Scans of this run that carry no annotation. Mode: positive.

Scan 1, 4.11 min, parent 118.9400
91.0545   100.0
72.9376   19.8
90.9480   15.5
56.9428   6.8
92.0580   4.6

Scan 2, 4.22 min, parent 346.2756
75.0265   100.0
304.2286   66.7
286.2181   53.1
185.0803   50.0
93.0368   32.4
153.0543   26.5
117.0732   24.2
305.2328   16.0
287.2218   7.3
98.9844   7.0
242.2297   5.8
118.9149   4.3
72.9199   4.3

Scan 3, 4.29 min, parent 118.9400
91.0545   100.0
72.9376   22.4
90.9479   13.8
56.9429   8.2

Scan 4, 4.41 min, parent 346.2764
75.0266   100.0
304.2299   67.7
185.0807   53.5
286.2193   43.1
93.0369   23.2
153.0543   14.5
117.0731   10.6
98.9843   9.4
305.2320   9.0
212.1828   6.7
112.8550   6.6
193.1399   6.0
93.9189   6.0
72.9191   5.6
57.9352   5.5
58.8968   5.2

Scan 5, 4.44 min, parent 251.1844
149.0230   100.0
59.0498   28.4
120.0573   20.1
88.0762   4.5
98.9846   4.3

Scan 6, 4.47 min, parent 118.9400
91.0545   100.0
72.9376   26.5
90.9479   15.9
118.9431   4.2

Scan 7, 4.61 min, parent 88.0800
70.0656   100.0
72.0448   33.0
61.0288   18.8

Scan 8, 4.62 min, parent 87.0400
70.0657   100.0
59.0498   33.8
79.9456   15.1

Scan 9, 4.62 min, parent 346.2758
75.0265   100.0
304.2290   54.7
185.0799   39.6
93.0369   28.3
286.2166   23.9
153.0544   16.9
98.9841   12.8
117.0731   6.3
305.2332   5.9
230.2093   4.2
287.2209   4.2
320.6991   4.1

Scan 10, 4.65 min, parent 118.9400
91.0546   100.0
72.9376   16.8
90.9481   9.2
118.9427   5.8
78.9975   5.7
102.0133   5.3

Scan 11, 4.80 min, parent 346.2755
75.0266   100.0
185.0806   56.3
304.2282   54.8
286.2176   43.9
117.0735   26.9
93.0371   22.3
305.2330   9.4
153.0546   8.9
287.2248   7.5
306.2694   6.0
90.0222   5.6
119.0022   5.1

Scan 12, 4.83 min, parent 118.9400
91.0545   100.0
72.9376   19.9
90.9478   14.3

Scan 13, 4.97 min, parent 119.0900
91.0545   100.0
72.9376   20.9
90.9479   15.7
56.9428   7.6
78.9973   5.4
97.0080   4.7

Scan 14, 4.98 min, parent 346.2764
75.0266   100.0
304.2294   73.8
185.0806   63.2
286.2185   48.0
93.0369   30.9
117.0732   30.8
153.0547   27.2
256.7330   7.1
181.9107   6.4
113.9337   6.2
98.9845   6.2
178.1564   6.2
228.2112   6.1
240.1516   5.6
280.8071   5.6
71.9920   5.4
119.8712   5.3

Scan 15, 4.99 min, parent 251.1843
149.0228   100.0
59.0497   29.8
120.0569   16.2
98.9841   11.6
194.9399   5.4
233.1891   5.3
177.0544   5.2
162.0993   4.5

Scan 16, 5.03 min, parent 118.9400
91.0545   100.0
72.9376   22.3
90.9479   13.9
102.0133   6.9
56.9428   5.6
118.9430   5.5

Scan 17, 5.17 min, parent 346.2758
75.0266   100.0
185.0806   76.2
304.2292   70.4
286.2193   46.4
93.0370   43.1
117.0731   25.4
153.0547   22.3
98.9847   7.5
90.0231   5.6
248.2713   5.3
108.8739   5.0

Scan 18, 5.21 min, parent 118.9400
91.0545   100.0
90.9480   17.9
72.9377   16.3
102.0132   6.7

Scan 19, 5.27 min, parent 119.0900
91.0545   100.0
72.9376   30.3
90.9479   18.5
78.9974   6.7
92.0579   6.0
56.9429   5.9
97.0080   5.4

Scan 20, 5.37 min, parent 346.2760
75.0266   100.0
304.2290   75.5
185.0794   40.3
286.2188   39.6
93.0369   36.5
117.0733   22.8
153.0547   19.1
98.9847   9.8
242.2279   5.4
180.1166   5.2
274.8219   5.1
215.8765   4.6
321.3997   4.4
122.8496   4.2

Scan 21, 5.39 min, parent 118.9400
91.0546   100.0
72.9376   17.1
90.9479   10.6
56.9428   4.5

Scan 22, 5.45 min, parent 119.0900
91.0545   100.0
72.9377   18.0
90.9479   17.2
78.9974   8.0
102.0133   6.5
56.9427   4.0

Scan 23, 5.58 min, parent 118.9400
91.0545   100.0
72.9377   20.9
90.9481   12.5
56.9428   5.6

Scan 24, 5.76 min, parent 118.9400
91.0545   100.0
72.9377   22.8
90.9482   17.2
56.9428   8.8
102.0134   4.5
118.9429   4.0

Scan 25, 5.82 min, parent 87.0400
70.0657   100.0
59.0498   27.4
77.5830   15.7
56.1416   13.5
54.7379   13.3

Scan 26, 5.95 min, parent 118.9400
91.0546   100.0
72.9377   14.9
90.9482   8.8

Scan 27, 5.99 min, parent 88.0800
88.0760   100.0
70.0657   23.2
72.0450   18.1
56.9655   6.3
61.0290   5.4

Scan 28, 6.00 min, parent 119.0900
91.0545   100.0
72.9376   16.7
90.9481   12.2
102.0132   5.9
78.9976   5.6

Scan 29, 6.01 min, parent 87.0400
70.0656   100.0
56.9653   15.8
59.0497   14.0
69.0704   8.1

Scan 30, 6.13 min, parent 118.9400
91.0546   100.0
72.9378   15.9
90.9479   11.5
102.0134   6.5
56.9429   6.4

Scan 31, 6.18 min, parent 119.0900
91.0545   100.0
72.9376   10.6
90.9482   7.8

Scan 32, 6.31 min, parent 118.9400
91.0545   100.0
72.9376   18.9
90.9480   10.9
102.0131   4.6
56.9429   4.1

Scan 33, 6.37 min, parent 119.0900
91.0546   100.0
72.9376   12.4
90.9480   11.4
78.9974   6.1
97.0082   5.9

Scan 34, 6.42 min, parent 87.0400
70.0657   100.0
59.0498   24.6
56.9655   23.5
60.0814   16.2

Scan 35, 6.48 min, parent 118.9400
91.0546   100.0
72.9376   15.6
90.9478   12.8
118.9429   4.2

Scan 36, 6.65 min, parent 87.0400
70.0657   100.0
59.0498   27.4
72.9378   20.4
56.9654   16.5

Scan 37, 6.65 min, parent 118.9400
91.0546   100.0
72.9377   12.9
90.9479   6.4
102.0134   5.3
78.9975   5.0

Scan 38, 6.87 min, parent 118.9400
91.0545   100.0
72.9376   14.2
90.9481   10.9

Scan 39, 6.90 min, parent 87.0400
70.0656   100.0
59.0499   19.4
60.0813   18.2

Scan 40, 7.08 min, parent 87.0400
70.0656   100.0
59.0497   19.5
68.0575   13.1
63.9693   12.3

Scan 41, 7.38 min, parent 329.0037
98.9844   100.0
91.0545   25.5
264.8730   19.9
75.0266   15.9
149.0228   14.4
246.8625   10.7
236.8778   10.5
208.8831   6.8
114.0913   4.5
93.0369   4.2

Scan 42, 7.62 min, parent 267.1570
267.1553   100.0
249.1115   96.1
98.9844   62.2
187.0746   17.0
149.0234   11.4
99.0441   7.7
59.0497   7.4
159.0801   7.2
250.1144   6.5
195.1001   5.6
189.0893   5.2
161.0961   4.7
174.8141   4.4
87.0447   4.2
189.1295   4.2
54.9122   4.0

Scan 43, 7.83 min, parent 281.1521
150.0264   100.0
149.0230   91.5
107.0493   35.3
133.0647   20.6
151.0278   15.4
57.0706   15.3
147.0802   11.8
187.1118   10.8
58.0739   6.4
227.1280   5.8
245.1378   5.2

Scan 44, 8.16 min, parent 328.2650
98.9845   100.0
75.0266   66.2
268.2629   60.3
93.0368   19.3
304.2290   14.0
117.0731   10.8

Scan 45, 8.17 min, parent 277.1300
157.0493   100.0
115.0391   18.0
129.0181   17.8
133.0495   9.7
114.0915   6.2
158.0527   4.9
105.0184   4.7
139.0024   4.1

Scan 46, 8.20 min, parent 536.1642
299.0601   100.0
149.0449   45.7
281.0508   45.1
167.0559   14.2
73.0471   12.4
239.0961   12.0
297.7751   10.4
289.0244   9.9
463.3986   9.9
300.0627   9.8
90.0248   8.3
242.1141   7.8
88.0318   7.3
52.0027   5.3

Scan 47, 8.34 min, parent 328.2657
98.9844   100.0
75.0266   92.7
93.0370   35.8
117.0730   19.5
304.2297   19.4
286.2178   12.2

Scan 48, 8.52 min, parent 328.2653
75.0265   100.0
98.9843   55.1
93.0369   30.9
304.2293   18.6
117.0730   17.8
286.2186   12.8

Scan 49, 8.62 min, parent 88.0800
88.0760   100.0
72.0449   15.9
70.0657   15.9
70.9678   2.8
64.0410   2.3

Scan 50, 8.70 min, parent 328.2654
75.0266   100.0
98.9844   34.0
93.0369   33.1
304.2295   18.2
117.0730   18.2
286.2178   13.1

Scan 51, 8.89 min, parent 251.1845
149.0230   100.0
59.0498   41.0
101.0598   15.1
98.9846   10.9
194.9405   4.3

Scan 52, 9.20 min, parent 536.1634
299.0613   100.0
149.0445   43.4
281.0515   37.6
167.0556   30.2
344.9744   24.8
359.0273   11.9
300.0619   9.9
282.0522   9.2
73.0473   7.7
91.0577   7.5
428.3022   6.7
239.0975   6.5
275.0969   6.5
237.7992   6.1

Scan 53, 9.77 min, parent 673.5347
75.0265   100.0
117.0729   41.3
93.0369   34.9
304.2284   28.2
286.2195   15.0
328.2654   7.1
375.6578   4.8
190.8979   4.2

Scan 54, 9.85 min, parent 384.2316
346.2755   100.0
328.2652   87.3
347.2776   25.1
319.0778   24.5
329.2677   20.4
149.0231   14.7
355.2835   12.7
304.2302   11.4
117.0729   10.6
163.0754   10.2
279.1595   8.5
336.1029   7.9
368.2583   4.2

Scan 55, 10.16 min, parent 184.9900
167.0992   100.0
143.0632   92.0
117.9795   43.7
69.0453   39.0
75.0265   33.9
99.9693   31.5
93.0367   19.9
143.9590   17.2
161.9700   11.3
115.9639   10.9
114.9565   6.5
169.0787   5.2
98.9616   4.5
116.9722   4.4
93.0704   4.3

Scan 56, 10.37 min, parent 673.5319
75.0266   100.0
117.0730   41.0
93.0369   32.5
304.2294   28.0
286.2184   12.4
328.2646   9.6

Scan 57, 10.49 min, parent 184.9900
167.0992   100.0
143.0631   85.2
69.0452   35.4
75.0265   32.6
117.9795   18.2
93.0369   15.3
169.0782   10.5
99.9691   8.6
168.1012   5.4
57.0702   4.3
143.9583   4.2
115.9637   4.1
161.9686   4.1
114.9559   4.0

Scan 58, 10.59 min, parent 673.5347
75.0266   100.0
117.0730   41.9
93.0369   28.9
304.2292   24.6
286.2190   12.3
328.2649   7.8

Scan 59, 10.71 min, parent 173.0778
173.0780   100.0
109.1013   10.1
130.9941   5.5
113.9344   5.4
107.9203   4.7
69.9038   4.2
75.9085   4.1
60.8858   3.7

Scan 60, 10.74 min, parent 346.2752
75.0265   100.0
286.2187   50.9
304.2290   43.1
93.0369   23.5
117.0729   20.1
287.2220   7.5
305.2324   7.1
230.2110   4.7
242.2287   4.7

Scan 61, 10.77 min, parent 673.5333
75.0266   100.0
117.0729   41.4
304.2296   27.4
93.0369   25.2
286.2184   18.8
328.2664   13.1

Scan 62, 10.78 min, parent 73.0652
73.0652   100.0
60.2649   22.4
61.7303   17.4

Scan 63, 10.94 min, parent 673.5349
75.0266   100.0
117.0730   39.3
93.0370   28.9
304.2289   28.4
286.2195   14.5
328.2649   11.1
267.1225   7.6

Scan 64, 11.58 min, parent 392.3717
149.0229   100.0
186.2210   79.6
150.0269   20.3
187.2248   6.7
257.9266   6.3
75.0267   5.4
157.0421   4.9
114.0913   4.8
74.8794   4.6
72.9118   4.1

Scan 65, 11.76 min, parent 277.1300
157.0492   100.0
129.0182   20.3
115.0392   19.1
133.0496   7.7
105.0190   4.9

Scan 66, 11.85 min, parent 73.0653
73.0653   100.0
50.6381   19.9
57.0188   19.8

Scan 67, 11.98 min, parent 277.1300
157.0491   100.0
129.0181   17.6
115.0391   15.2
133.0492   6.0
158.0541   5.1

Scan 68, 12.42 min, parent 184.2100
167.0995   100.0
143.0631   73.8
75.0266   28.4
69.0452   24.4
93.0370   11.4
184.2061   7.7
169.0789   7.4

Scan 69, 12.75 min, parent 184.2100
167.0995   100.0
143.0632   75.3
75.0265   26.1
69.0453   20.8
184.2061   18.3
93.0369   11.1
169.0795   8.6

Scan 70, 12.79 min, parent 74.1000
74.0970   100.0
64.6601   7.6
63.8744   7.5
50.2601   6.3
59.9846   6.1
64.0951   6.1
62.9533   5.5

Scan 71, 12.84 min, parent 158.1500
158.1536   100.0
102.0916   30.8
100.9739   6.9
90.0244   6.9
72.9208   5.4

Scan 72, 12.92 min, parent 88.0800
88.0761   100.0
70.0657   24.7
50.6393   6.2
73.1186   5.2
70.2286   5.1
50.5328   5.1
70.3987   5.0
63.7848   4.6

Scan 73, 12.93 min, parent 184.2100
167.0995   100.0
143.0633   67.1
75.0266   21.9
69.0453   20.5
93.0370   9.7
184.2063   8.9
169.0791   7.7

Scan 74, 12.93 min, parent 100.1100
59.0610   100.0
83.0860   72.8
55.0548   34.9
100.1124   34.5

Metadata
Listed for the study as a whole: Bacteria, Fungi
Mass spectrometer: Q Exactive Plus
Material: building material coupon swab
Setting: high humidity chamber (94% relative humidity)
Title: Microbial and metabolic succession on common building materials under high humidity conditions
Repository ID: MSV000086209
